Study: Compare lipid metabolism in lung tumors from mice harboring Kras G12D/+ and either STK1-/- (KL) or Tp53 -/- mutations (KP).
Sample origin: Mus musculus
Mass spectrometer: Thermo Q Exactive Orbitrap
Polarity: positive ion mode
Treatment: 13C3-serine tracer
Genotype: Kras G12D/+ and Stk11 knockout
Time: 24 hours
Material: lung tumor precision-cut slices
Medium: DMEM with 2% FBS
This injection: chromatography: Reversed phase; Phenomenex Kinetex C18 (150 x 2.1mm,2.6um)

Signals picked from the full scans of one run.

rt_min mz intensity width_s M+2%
17.99 840.575 6.9e5 17 20
17.99 785.517 6.6e5 15 -
18.00 839.555 1.9e6 15 -
18.00 837.548 1.8e6 16 -
18.02 812.544 5.7e6 17 -
18.02 790.560 5.0e6 16 -
18.02 788.545 1.9e6 17 -
18.02 793.570 1.1e6 16 -
18.02 816.557 7.9e5 16 -
18.02 787.523 5.8e5 15 -
18.03 836.544 2.9e6 16 -
18.04 838.557 8.4e5 15 -
18.05 791.562 2.7e6 16 -
18.05 762.529 2.0e6 16 11
18.05 815.555 1.9e6 15 -
18.05 784.513 1.3e6 16 -
18.05 814.553 1.0e6 15 -
18.05 765.539 6.5e5 16 -
18.05 811.524 6.2e5 15 -
18.05 808.514 6.0e5 15 -
18.06 789.548 1.0e6 16 -
18.06 810.528 6.0e5 17 -
